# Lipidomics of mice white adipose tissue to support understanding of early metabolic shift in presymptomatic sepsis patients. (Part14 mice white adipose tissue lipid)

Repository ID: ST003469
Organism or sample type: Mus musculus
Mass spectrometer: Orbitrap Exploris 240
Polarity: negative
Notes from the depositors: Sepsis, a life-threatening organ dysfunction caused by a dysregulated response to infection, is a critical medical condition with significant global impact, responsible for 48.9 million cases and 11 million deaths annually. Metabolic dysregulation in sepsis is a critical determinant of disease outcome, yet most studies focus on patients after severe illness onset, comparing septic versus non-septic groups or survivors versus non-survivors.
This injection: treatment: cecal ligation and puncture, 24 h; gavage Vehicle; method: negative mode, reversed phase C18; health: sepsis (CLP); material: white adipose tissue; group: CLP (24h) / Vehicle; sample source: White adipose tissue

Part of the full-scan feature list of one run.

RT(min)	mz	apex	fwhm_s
13.98	799.605	1.6e5	3
13.99	1278.102	6.6e5	14
13.99	901.703	5.0e5	5
13.99	788.377	2.7e5	3
13.99	898.654	2.5e5	7
13.99	874.652	1.9e5	7
14.00	1282.097	2.0e5	5
14.02	875.687	9.5e5	5
14.02	754.656	5.1e5	4
14.02	956.710	4.8e5	5
14.02	744.626	2.4e5	5
14.02	943.673	2.2e5	5
14.02	856.687	2.0e5	4
14.02	1093.221	2.0e5	4
14.03	507.121	8.7e5	4
14.03	878.144	3.1e5	5
14.03	995.078	2.6e5	4
14.03	1037.234	2.2e5	4
14.03	1301.242	1.6e5	5
14.04	637.589	8.6e5	4
14.04	876.145	5.5e5	5
14.04	1233.258	4.5e5	3
14.04	1011.199	2.4e5	14
14.04	1169.238	2.1e5	5
14.04	657.579	1.5e5	3
14.06	789.144	7.4e5	5
14.06	207.837	6.0e5	7
14.06	654.579	5.5e5	3
14.06	705.576	5.3e5	3
14.06	830.672	5.0e5	4
14.06	640.588	4.2e5	5
14.06	627.560	3.8e5	3
14.06	215.868	3.2e5	6
14.06	261.892	3.1e5	8
14.06	502.138	2.7e5	5
14.06	229.921	2.5e5	5
14.06	263.889	2.4e5	7
14.06	1013.199	2.2e5	6
14.06	820.643	2.2e5	5
14.06	846.658	1.9e5	5
14.06	299.002	1.8e5	29
14.06	630.560	1.6e5	4
14.06	219.892	1.6e5	5
14.06	221.889	1.5e5	7
14.06	231.917	1.5e5	7
14.07	696.615	1.2e6	3
14.07	686.586	6.9e5	3
14.07	219.845	5.4e5	8
14.07	221.025	5.1e5	7
14.07	1207.261	4.8e5	4
14.07	205.840	4.6e5	5
14.07	1205.262	4.2e5	4
14.07	221.842	4.0e5	7
14.07	736.645	3.8e5	3
14.07	753.512	3.5e5	3
14.07	492.109	3.4e5	5
14.07	764.602	3.4e5	3
14.07	713.604	3.3e5	5
14.07	239.949	2.5e5	9
14.07	210.950	2.3e5	8
14.07	421.226	2.2e5	7
14.07	493.242	2.2e5	13
14.07	255.822	2.1e5	7
14.07	297.153	2.0e5	73
14.07	257.819	2.0e5	5
14.07	256.955	1.9e5	14
14.07	209.834	1.9e5	5
14.07	371.901	1.8e5	23
14.07	504.135	1.7e5	5
14.07	299.866	1.6e5	14
14.07	229.874	1.6e5	7
14.08	378.918	5.0e5	15
14.08	494.106	2.6e5	6
14.08	446.905	2.5e5	54
14.08	225.897	2.4e5	8
14.08	763.541	2.4e5	3
14.08	343.995	2.0e5	12
14.08	982.727	2.0e5	6
14.08	294.953	1.8e5	6
14.08	581.526	1.7e5	11
14.08	326.187	1.7e5	8
14.08	1482.145	1.6e5	8
14.09	678.604	1.2e6	4
14.09	779.617	8.7e5	6
14.09	242.943	8.5e5	35
14.09	730.574	5.3e5	3
14.09	310.931	5.3e5	15
14.09	668.575	4.0e5	3
14.09	1368.150	3.6e5	7
14.09	695.595	3.4e5	3
14.09	440.888	3.0e5	9
14.09	288.936	2.9e5	12
14.09	226.966	2.6e5	18
14.09	362.940	2.0e5	8
14.09	508.876	1.9e5	7
14.10	825.448	5.9e5	5
14.10	823.451	5.2e5	5
14.10	1379.135	4.5e5	3
14.10	692.619	3.8e5	4
14.10	756.590	3.5e5	7
